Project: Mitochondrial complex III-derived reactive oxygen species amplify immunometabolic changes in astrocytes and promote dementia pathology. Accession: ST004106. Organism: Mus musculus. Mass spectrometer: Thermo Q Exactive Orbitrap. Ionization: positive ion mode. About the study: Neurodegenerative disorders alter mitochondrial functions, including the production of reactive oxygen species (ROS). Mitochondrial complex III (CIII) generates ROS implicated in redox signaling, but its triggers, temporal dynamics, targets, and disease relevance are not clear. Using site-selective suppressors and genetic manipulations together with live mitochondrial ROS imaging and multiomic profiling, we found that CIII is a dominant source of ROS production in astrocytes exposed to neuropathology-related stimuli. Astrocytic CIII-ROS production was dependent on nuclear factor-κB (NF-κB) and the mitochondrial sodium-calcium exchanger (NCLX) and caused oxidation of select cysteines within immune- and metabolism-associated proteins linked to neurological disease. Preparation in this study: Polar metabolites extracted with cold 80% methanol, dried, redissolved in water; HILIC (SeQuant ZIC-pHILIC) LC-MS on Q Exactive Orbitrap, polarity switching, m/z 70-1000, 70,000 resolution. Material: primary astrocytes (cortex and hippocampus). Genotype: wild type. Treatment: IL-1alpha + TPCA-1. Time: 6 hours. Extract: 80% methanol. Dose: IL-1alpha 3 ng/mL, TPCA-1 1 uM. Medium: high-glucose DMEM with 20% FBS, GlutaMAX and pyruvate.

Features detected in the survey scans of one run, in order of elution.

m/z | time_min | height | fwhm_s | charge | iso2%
217.119 | 4.61 | 9.9e4 | 5 | - | -
193.108 | 4.61 | 7.8e4 | 5 | - | -
219.098 | 4.61 | 6.4e4 | 4 | - | -
155.092 | 4.61 | 6.0e4 | 5 | - | -
208.119 | 4.61 | 5.8e4 | 5 | - | -
178.108 | 4.61 | 5.5e4 | 5 | - | -
194.103 | 4.61 | 4.8e4 | 7 | - | -
181.108 | 4.61 | 4.8e4 | 5 | - | -
209.103 | 4.61 | 4.4e4 | 8 | - | -
168.113 | 4.61 | 4.4e4 | 5 | - | -
169.108 | 4.61 | 4.3e4 | 8 | - | -
206.103 | 4.61 | 4.0e4 | 4 | - | -
197.103 | 4.61 | 3.7e4 | 7 | - | -
221.103 | 4.61 | 3.6e4 | 7 | - | -
192.124 | 4.61 | 3.5e4 | 5 | - | -
86.023 | 4.76 | 4.2e4 | 129 | - | -
118.122 | 4.78 | 3.5e4 | 21 | - | -
146.117 | 4.78 | 3.4e4 | 71 | - | -
244.154 | 4.87 | 1.1e5 | 21 | - | -
165.044 | 4.92 | 3.4e4 | 28 | - | -
217.119 | 4.94 | 6.4e4 | 26 | - | -
240.102 | 4.98 | 3.8e4 | 19 | - | -
283.103 | 5.01 | 4.3e4 | 19 | - | -
150.112 | 5.03 | 6.4e4 | 21 | - | -
184.030 | 5.05 | 4.4e4 | 160 | - | -
165.044 | 5.07 | 3.5e4 | 25 | - | -
160.133 | 5.14 | 2.3e5 | 20 | 1 | -
182.033 | 5.18 | 9.8e4 | 175 | - | -
251.077 | 5.20 | 1.9e5 | 18 | 1 | -
209.052 | 5.23 | 4.8e4 | 107 | - | -
114.558 | 5.25 | 4.6e4 | 33 | - | -
197.000 | 5.27 | 3.4e5 | 15 | 1 | -
238.027 | 5.27 | 8.7e4 | 12 | - | -
83.063 | 5.27 | 3.4e4 | 26 | - | -
224.029 | 5.29 | 4.1e4 | 16 | - | -
325.064 | 5.29 | 3.6e4 | 14 | - | -
196.003 | 5.31 | 3.8e4 | 20 | - | -
140.082 | 5.34 | 4.3e5 | 7 | - | -
73.076 | 5.34 | 3.7e5 | 4 | - | -
151.098 | 5.34 | 3.6e5 | 5 | - | -
122.071 | 5.34 | 3.5e5 | 7 | - | -
97.076 | 5.34 | 3.5e5 | 8 | - | -
154.097 | 5.34 | 3.1e5 | 5 | - | -
163.098 | 5.34 | 2.7e5 | 7 | - | -
115.086 | 5.34 | 2.6e5 | 5 | - | -
139.098 | 5.34 | 2.5e5 | 4 | - | -
130.097 | 5.34 | 2.3e5 | 4 | - | -
126.066 | 5.34 | 2.2e5 | 8 | - | -
193.108 | 5.34 | 2.2e5 | 4 | - | -
170.081 | 5.34 | 2.1e5 | 8 | - | -
169.108 | 5.34 | 2.0e5 | 5 | - | -
168.113 | 5.34 | 2.0e5 | 4 | - | -
126.102 | 5.34 | 2.0e5 | 4 | - | -
181.108 | 5.34 | 2.0e5 | 4 | - | -
155.092 | 5.34 | 2.0e5 | 4 | - | -
175.098 | 5.34 | 1.9e5 | 7 | - | -
127.086 | 5.34 | 1.9e5 | 8 | - | -
178.108 | 5.34 | 1.9e5 | 5 | - | -
217.119 | 5.34 | 1.8e5 | 4 | - | -
150.102 | 5.34 | 1.8e5 | 5 | - | -
116.082 | 5.34 | 1.8e5 | 5 | - | -
149.082 | 5.34 | 1.8e5 | 7 | - | -
170.092 | 5.34 | 1.8e5 | 5 | - | -
131.081 | 5.34 | 1.8e5 | 5 | - | -
145.097 | 5.34 | 1.7e5 | 7 | - | -
111.092 | 5.34 | 1.6e5 | 8 | - | -
194.103 | 5.34 | 1.6e5 | 5 | - | -
167.092 | 5.34 | 1.6e5 | 5 | - | -
138.102 | 5.34 | 1.6e5 | 5 | - | -
102.066 | 5.34 | 1.6e5 | 5 | - | -
220.119 | 5.34 | 1.6e5 | 4 | - | -
110.071 | 5.34 | 1.5e5 | 9 | - | -
164.093 | 5.34 | 1.5e5 | 5 | - | -
208.119 | 5.34 | 1.5e5 | 5 | - | -
177.113 | 5.34 | 1.4e5 | 5 | - | -
207.124 | 5.34 | 1.4e5 | 8 | - | -
123.066 | 5.34 | 1.4e5 | 7 | - | -
128.082 | 5.34 | 1.4e5 | 5 | - | -
85.076 | 5.34 | 1.3e5 | 7 | - | -
190.108 | 5.34 | 1.3e5 | 7 | - | -
206.103 | 5.34 | 1.2e5 | 4 | - | -
148.087 | 5.34 | 1.2e5 | 7 | - | -
184.108 | 5.34 | 1.2e5 | 5 | - | -
165.077 | 5.34 | 1.1e5 | 5 | - | -
141.077 | 5.34 | 1.1e5 | 5 | - | -
156.077 | 5.34 | 1.1e5 | 9 | - | -
129.102 | 5.34 | 1.1e5 | 7 | - | -
142.097 | 5.34 | 1.0e5 | 5 | - | -
209.103 | 5.34 | 1.0e5 | 7 | - | -
189.113 | 5.34 | 1.0e5 | 7 | - | -
205.108 | 5.34 | 1.0e5 | 7 | - | -
204.124 | 5.34 | 9.7e4 | 7 | - | -
197.103 | 5.34 | 9.6e4 | 9 | - | -
176.093 | 5.34 | 9.4e4 | 5 | - | -
117.066 | 5.34 | 9.2e4 | 24 | - | -
195.123 | 5.34 | 9.1e4 | 7 | - | -
191.092 | 5.34 | 8.8e4 | 7 | - | -
216.124 | 5.34 | 8.6e4 | 4 | - | -
223.119 | 5.34 | 8.6e4 | 5 | - | -
153.077 | 5.34 | 8.5e4 | 5 | - | -
188.093 | 5.34 | 8.5e4 | 7 | - | -
158.092 | 5.34 | 8.5e4 | 9 | - | -
182.092 | 5.34 | 8.4e4 | 7 | - | -
164.082 | 5.34 | 8.3e4 | 7 | - | -
219.098 | 5.34 | 8.2e4 | 8 | - | -
211.119 | 5.34 | 8.1e4 | 9 | - | -
157.097 | 5.34 | 8.0e4 | 7 | - | -
232.119 | 5.34 | 8.0e4 | 7 | - | -
195.087 | 5.34 | 7.8e4 | 7 | - | -
161.082 | 5.34 | 7.3e4 | 7 | - | -
166.108 | 5.34 | 7.2e4 | 5 | - | -
156.113 | 5.34 | 7.1e4 | 8 | - | -
142.061 | 5.34 | 7.1e4 | 8 | - | -
218.103 | 5.34 | 7.0e4 | 5 | - | -
229.119 | 5.34 | 6.8e4 | 8 | - | -
196.108 | 5.34 | 6.8e4 | 7 | - | -
187.097 | 5.34 | 6.6e4 | 8 | - | -
168.076 | 5.34 | 6.6e4 | 20 | - | -
144.077 | 5.34 | 6.4e4 | 5 | - | -
273.059 | 5.34 | 6.2e4 | 24 | - | -
259.130 | 5.34 | 6.1e4 | 9 | - | -
100.050 | 5.34 | 5.8e4 | 18 | - | -
221.103 | 5.34 | 5.7e4 | 7 | - | -
141.102 | 5.34 | 5.3e4 | 9 | - | -
162.102 | 5.34 | 5.2e4 | 9 | - | -
151.086 | 5.34 | 4.8e4 | 45 | - | -
184.073 | 5.34 | 4.8e4 | 9 | - | -
150.066 | 5.34 | 4.7e4 | 8 | - | -
127.050 | 5.34 | 4.4e4 | 147 | - | -
257.113 | 5.34 | 4.3e4 | 14 | - | -
244.119 | 5.34 | 4.3e4 | 8 | - | -
194.092 | 5.34 | 4.1e4 | 8 | - | -
150.077 | 5.34 | 3.7e4 | 9 | - | -
208.108 | 5.34 | 3.6e4 | 8 | - | -
127.061 | 5.34 | 3.6e4 | 8 | - | -
173.082 | 5.34 | 3.5e4 | 7 | - | -
139.061 | 5.34 | 3.4e4 | 13 | - | -
134.117 | 5.36 | 4.0e5 | 13 | 1 | -
136.087 | 5.36 | 2.9e5 | 7 | - | -
202.108 | 5.36 | 1.6e5 | 5 | - | -
234.134 | 5.36 | 6.9e4 | 5 | - | -
115.123 | 5.36 | 6.7e4 | 7 | - | -
733.556 | 5.36 | 6.6e4 | 72 | - | -
178.097 | 5.36 | 6.4e4 | 8 | - | -
243.135 | 5.36 | 4.9e4 | 5 | - | -
214.108 | 5.36 | 4.0e4 | 9 | - | -
228.124 | 5.36 | 3.8e4 | 9 | - | -
809.587 | 5.38 | 5.0e4 | 60 | - | -
164.017 | 5.40 | 4.0e4 | 57 | - | -
190.050 | 5.44 | 6.1e4 | 13 | - | -
183.076 | 5.47 | 2.1e5 | 14 | 1 | -
222.084 | 5.47 | 1.9e5 | 13 | 1 | -
352.967 | 5.47 | 3.9e4 | 51 | - | -
200.103 | 5.49 | 3.7e5 | 14 | 1 | -
144.927 | 5.49 | 5.5e4 | 66 | - | -
222.959 | 5.51 | 3.9e4 | 115 | - | -
276.180 | 5.55 | 2.7e5 | 16 | 1 | -
236.095 | 5.55 | 9.2e4 | 16 | - | -
223.009 | 5.55 | 4.5e4 | 101 | - | -
114.061 | 5.60 | 8.0e4 | 9 | - | -
159.076 | 5.62 | 9.1e4 | 60 | - | -
210.133 | 5.66 | 2.7e5 | 16 | 1 | -
114.061 | 5.66 | 1.4e5 | 5 | - | -
170.117 | 5.66 | 7.5e4 | 14 | - | -
188.128 | 5.66 | 5.9e4 | 16 | - | -
114.071 | 5.69 | 1.5e5 | 14 | - | -
104.107 | 5.69 | 9.9e4 | 5 | - | -
155.092 | 5.69 | 6.1e4 | 18 | - | -
114.072 | 5.69 | 5.8e4 | 13 | - | -
114.074 | 5.69 | 5.1e4 | 14 | - | -
148.042 | 5.69 | 4.3e4 | 14 | - | -
278.059 | 5.71 | 7.2e4 | 16 | - | -
360.062 | 5.71 | 4.2e4 | 14 | - | -
115.063 | 5.73 | 4.0e5 | 14 | 1 | -
177.074 | 5.73 | 2.3e5 | 14 | - | -
237.083 | 5.73 | 1.1e5 | 14 | - | -
228.122 | 5.73 | 6.1e4 | 12 | - | -
330.165 | 5.73 | 5.9e4 | 13 | - | -
152.022 | 5.75 | 2.4e5 | 14 | - | -
249.106 | 5.75 | 1.5e5 | 10 | - | -
231.145 | 5.75 | 5.8e4 | 16 | - | -
255.093 | 5.75 | 5.0e4 | 16 | - | -
158.030 | 5.75 | 3.7e4 | 14 | - | -
114.062 | 5.77 | 1.7e5 | 10 | - | -
116.082 | 5.77 | 6.7e4 | 20 | - | -
197.128 | 5.79 | 1.1e5 | 14 | - | -
166.072 | 5.79 | 6.6e4 | 16 | - | -
118.082 | 5.79 | 3.9e4 | 53 | - | -
174.087 | 5.79 | 3.5e4 | 17 | - | -
192.101 | 5.82 | 4.0e4 | 22 | - | -
407.264 | 5.84 | 3.4e4 | 21 | - | -
225.020 | 5.86 | 8.5e4 | 60 | - | -
207.028 | 5.86 | 6.3e4 | 96 | - | -
313.000 | 5.86 | 4.8e4 | 57 | - | -
269.010 | 5.86 | 4.2e4 | 34 | - | -
264.032 | 5.86 | 3.6e4 | 68 | - | -
128.953 | 5.88 | 2.4e5 | 120 | - | -
146.019 | 5.88 | 6.6e4 | 136 | - | -
176.105 | 5.88 | 5.3e4 | 96 | - | -
348.038 | 5.90 | 7.7e4 | 65 | - | -
249.001 | 5.90 | 6.8e4 | 75 | - | -
286.996 | 5.90 | 5.5e4 | 70 | - | -
218.147 | 5.90 | 5.2e4 | 14 | - | -
222.007 | 5.90 | 3.7e4 | 51 | - | -
181.031 | 5.92 | 7.1e4 | 35 | - | -
136.087 | 5.94 | 7.8e4 | 29 | - | -
218.129 | 5.94 | 6.4e4 | 13 | - | -
223.041 | 5.97 | 1.7e5 | 57 | 1 | -
199.001 | 5.97 | 1.5e5 | 166 | - | -
238.027 | 5.97 | 1.0e5 | 31 | - | -
163.098 | 5.97 | 6.4e4 | 22 | - | -
196.004 | 5.97 | 5.5e4 | 66 | - | -
154.097 | 5.97 | 4.9e4 | 34 | - | -
219.136 | 5.97 | 4.0e4 | 16 | - | -
308.025 | 5.97 | 3.7e4 | 64 | - | -
371.999 | 5.97 | 3.6e4 | 68 | - | -
329.006 | 5.99 | 1.5e5 | 74 | 1 | -
104.992 | 5.99 | 1.5e5 | 368 | - | -
208.025 | 5.99 | 8.8e4 | 78 | - | -
330.973 | 5.99 | 8.3e4 | 69 | 1 | 30
262.977 | 5.99 | 7.0e4 | 74 | - | -
264.017 | 5.99 | 6.9e4 | 59 | - | -
288.030 | 5.99 | 6.8e4 | 77 | - | -
240.120 | 5.99 | 6.3e4 | 14 | - | -
308.007 | 5.99 | 6.1e4 | 59 | - | -
347.004 | 5.99 | 5.0e4 | 34 | - | -
412.976 | 5.99 | 4.7e4 | 72 | - | -
102.128 | 6.01 | 1.5e5 | 239 | - | -
306.028 | 6.01 | 1.2e5 | 72 | - | -
199.041 | 6.01 | 8.5e4 | 55 | - | -
311.020 | 6.01 | 4.4e4 | 49 | - | -
432.008 | 6.01 | 4.1e4 | 34 | - | -
226.082 | 6.01 | 3.6e4 | 13 | - | -
73.076 | 6.03 | 7.0e4 | 10 | - | -
104.107 | 6.03 | 5.8e4 | 34 | - | -
203.183 | 6.03 | 3.5e4 | 95 | - | -
350.018 | 6.05 | 5.1e4 | 68 | - | -
200.996 | 6.07 | 5.7e4 | 43 | - | -
204.993 | 6.07 | 5.0e4 | 65 | - | -
241.154 | 6.10 | 2.3e5 | 16 | 1 | -
117.113 | 6.10 | 7.0e4 | 27 | - | -
139.050 | 6.12 | 8.5e4 | 18 | - | -
197.027 | 6.12 | 8.3e4 | 14 | - | -
165.045 | 6.14 | 6.4e4 | 51 | - | -
225.038 | 6.14 | 4.9e4 | 45 | - | -
293.045 | 6.14 | 4.8e4 | 14 | - | -
219.071 | 6.14 | 4.1e4 | 14 | - | -
175.045 | 6.16 | 2.3e5 | 14 | 1 | 14
118.082 | 6.16 | 4.0e4 | 38 | - | -
229.154 | 6.18 | 4.0e5 | 14 | 1 | -
216.071 | 6.18 | 1.4e5 | 14 | - | -
167.091 | 6.18 | 1.3e5 | 16 | - | -
249.081 | 6.20 | 1.3e5 | 17 | 1 | 15
271.063 | 6.20 | 6.4e4 | 17 | - | -
205.047 | 6.20 | 4.7e4 | 13 | - | -
184.118 | 6.20 | 4.3e4 | 12 | - | -
260.062 | 6.27 | 3.8e4 | 18 | - | -
175.001 | 6.31 | 1.9e5 | 17 | - | -
127.123 | 6.31 | 1.3e5 | 17 | - | -
138.043 | 6.31 | 5.3e4 | 16 | - | -
201.039 | 6.31 | 4.6e4 | 26 | - | -
200.054 | 6.33 | 3.3e5 | 16 | 1 | -
195.099 | 6.33 | 1.3e5 | 17 | - | -
139.098 | 6.33 | 3.6e4 | 49 | - | -
226.033 | 6.36 | 5.1e4 | 17 | - | -
181.009 | 6.36 | 4.5e4 | 16 | - | -
548.290 | 6.36 | 3.8e4 | 13 | - | -
279.068 | 6.38 | 4.3e4 | 12 | - | -
304.211 | 6.40 | 1.4e5 | 14 | 1 | -
183.022 | 6.40 | 7.8e4 | 14 | - | -
202.067 | 6.40 | 7.4e4 | 17 | - | -
200.989 | 6.40 | 3.6e4 | 14 | - | -
165.062 | 6.40 | 3.4e4 | 23 | - | -
244.089 | 6.42 | 2.7e5 | 12 | - | -
223.052 | 6.42 | 8.0e4 | 18 | 1 | 37
220.044 | 6.42 | 7.7e4 | 13 | - | -
351.011 | 6.42 | 6.6e4 | 12 | - | -
227.030 | 6.42 | 5.9e4 | 17 | - | -
242.047 | 6.42 | 5.6e4 | 18 | - | -
283.023 | 6.42 | 5.0e4 | 16 | - | -
239.050 | 6.42 | 4.9e4 | 9 | - | -
143.030 | 6.42 | 4.6e4 | 14 | - | -
246.086 | 6.42 | 4.6e4 | 10 | - | -
330.026 | 6.42 | 4.3e4 | 16 | - | -
307.021 | 6.42 | 4.1e4 | 8 | - | -
265.063 | 6.42 | 4.1e4 | 14 | - | -
222.041 | 6.42 | 3.9e4 | 12 | - | -
242.015 | 6.42 | 3.7e4 | 17 | - | -
350.029 | 6.42 | 3.6e4 | 16 | - | -
225.033 | 6.44 | 4.4e5 | 17 | - | -
244.026 | 6.44 | 6.7e4 | 17 | 1 | -
332.005 | 6.44 | 5.2e4 | 17 | - | -
83.021 | 6.44 | 4.2e4 | 17 | - | -
263.032 | 6.44 | 3.9e4 | 13 | - | -
451.014 | 6.44 | 3.8e4 | 14 | 1 | -
241.018 | 6.44 | 3.5e4 | 12 | - | -
178.086 | 6.46 | 1.9e5 | 17 | - | -
186.054 | 6.46 | 1.1e5 | 21 | - | -
102.066 | 6.46 | 7.8e4 | 36 | - | -
288.016 | 6.46 | 3.6e4 | 17 | - | -
325.033 | 6.49 | 8.4e4 | 17 | - | -
248.004 | 6.49 | 6.4e4 | 73 | - | -
389.015 | 6.49 | 4.2e4 | 61 | - | -
330.090 | 6.55 | 1.2e5 | 10 | 1 | -
120.102 | 6.55 | 6.3e4 | 14 | - | -
112.050 | 6.57 | 2.2e5 | 18 | - | -
118.065 | 6.57 | 1.8e5 | 4 | - | -
228.097 | 6.57 | 1.2e5 | 15 | - | -
265.051 | 6.57 | 7.2e4 | 77 | - | -
238.012 | 6.57 | 5.5e4 | 11 | - | -
494.072 | 6.57 | 4.9e4 | 9 | - | -
189.123 | 6.57 | 4.1e4 | 18 | - | -
169.133 | 6.57 | 3.9e4 | 73 | - | -
352.061 | 6.59 | 2.1e5 | 12 | 1 | -
202.155 | 6.59 | 1.4e5 | 12 | - | -
308.108 | 6.59 | 1.1e5 | 10 | - | -
403.077 | 6.59 | 3.4e4 | 7 | - | -
206.067 | 6.59 | 3.4e4 | 21 | - | -
103.054 | 6.61 | 3.5e5 | 5 | - | -
270.058 | 6.61 | 2.2e5 | 20 | 1 | -
154.044 | 6.61 | 1.5e5 | 219 | - | -
120.074 | 6.61 | 9.2e4 | 9 | - | -
250.079 | 6.61 | 7.2e4 | 10 | - | -
118.090 | 6.61 | 4.1e4 | 53 | - | -
413.167 | 6.61 | 3.8e4 | 10 | - | -
589.459 | 6.63 | 2.8e5 | 44 | - | -
131.049 | 6.63 | 2.7e5 | 6 | - | -
457.118 | 6.63 | 1.3e5 | 16 | 1 | 19
286.150 | 6.63 | 1.2e5 | 10 | - | -
158.165 | 6.63 | 9.8e4 | 189 | - | -
286.089 | 6.63 | 9.7e4 | 11 | - | -
786.598 | 6.63 | 7.2e4 | 107 | - | -
553.389 | 6.63 | 5.6e4 | 12 | - | -
370.109 | 6.63 | 5.4e4 | 15 | - | -
412.070 | 6.63 | 5.3e4 | 14 | - | -
495.074 | 6.63 | 3.7e4 | 17 | - | -
77.038 | 6.65 | 8.8e4 | 6 | - | -
435.136 | 6.65 | 8.5e4 | 15 | - | -
158.081 | 6.65 | 6.1e4 | 21 | - | -
226.023 | 6.65 | 5.0e4 | 17 | - | -
327.058 | 6.65 | 4.9e4 | 13 | - | -
288.119 | 6.65 | 4.0e4 | 12 | - | -
72.068 | 6.65 | 3.5e4 | 83 | - | -
166.076 | 6.67 | 2.6e5 | 12 | - | -
166.072 | 6.67 | 1.7e5 | 6 | - | -
166.074 | 6.67 | 1.3e5 | 13 | - | -
504.264 | 6.67 | 8.5e4 | 10 | - | -
121.078 | 6.67 | 8.4e4 | 7 | - | -
375.115 | 6.67 | 7.7e4 | 13 | - | -
183.113 | 6.67 | 7.5e4 | 14 | - | -
104.057 | 6.67 | 7.0e4 | 12 | - | -
178.122 | 6.67 | 5.9e4 | 34 | - | -
622.185 | 6.67 | 5.7e4 | 12 | - | -
683.291 | 6.67 | 5.6e4 | 9 | - | -
165.043 | 6.67 | 5.4e4 | 85 | - | -
546.174 | 6.67 | 5.0e4 | 10 | - | -
723.270 | 6.67 | 4.8e4 | 9 | - | -
328.098 | 6.67 | 4.3e4 | 16 | - | -
768.552 | 6.67 | 3.9e4 | 33 | - | -
225.013 | 6.67 | 3.6e4 | 10 | - | -
248.076 | 6.70 | 3.5e5 | 15 | 1 | 15
175.118 | 6.70 | 3.3e5 | 29 | - | -
416.142 | 6.70 | 3.0e5 | 13 | 1 | 12
250.050 | 6.70 | 2.5e5 | 12 | - | -
562.176 | 6.70 | 2.2e5 | 13 | 1 | 16
147.112 | 6.70 | 1.6e5 | 27 | - | -
91.054 | 6.70 | 9.1e4 | 12 | - | -
435.673 | 6.70 | 8.9e4 | 9 | 2 | -
871.341 | 6.70 | 8.5e4 | 9 | 1 | -
870.339 | 6.70 | 8.4e4 | 9 | - | -
270.108 | 6.70 | 7.8e4 | 17 | - | -
451.110 | 6.70 | 7.1e4 | 12 | - | -
749.236 | 6.70 | 6.0e4 | 12 | - | -
266.087 | 6.70 | 5.8e4 | 15 | - | -
704.576 | 6.70 | 5.8e4 | 26 | - | -
436.139 | 6.70 | 5.2e4 | 10 | - | -
705.269 | 6.70 | 3.9e4 | 6 | - | -
414.099 | 6.70 | 3.9e4 | 15 | - | -
182.081 | 6.70 | 3.6e4 | 15 | - | -
373.321 | 6.70 | 3.4e4 | 46 | - | -
131.049 | 6.72 | 3.7e5 | 9 | 1 | -
727.242 | 6.72 | 1.6e5 | 10 | 1 | 48
540.688 | 6.72 | 1.4e5 | 7 | 1 | -
107.049 | 6.72 | 1.3e5 | 13 | - | -
397.110 | 6.72 | 1.0e5 | 13 | - | -
473.093 | 6.72 | 8.3e4 | 13 | - | -
529.197 | 6.72 | 8.1e4 | 12 | 2 | -
77.038 | 6.72 | 8.0e4 | 7 | - | -
530.198 | 6.72 | 7.3e4 | 10 | 2 | -
811.601 | 6.72 | 6.6e4 | 21 | - | -
353.133 | 6.72 | 6.3e4 | 12 | - | -
914.302 | 6.72 | 5.6e4 | 6 | 1 | -
308.097 | 6.72 | 5.5e4 | 18 | - | -
104.061 | 6.72 | 4.8e4 | 11 | - | -
172.152 | 6.72 | 4.5e4 | 39 | - | -
272.055 | 6.72 | 4.2e4 | 17 | - | -
79.054 | 6.72 | 3.6e4 | 12 | - | -
167.083 | 6.74 | 4.3e5 | 13 | - | -
171.112 | 6.74 | 3.7e5 | 130 | - | -
121.078 | 6.74 | 1.2e5 | 7 | - | -
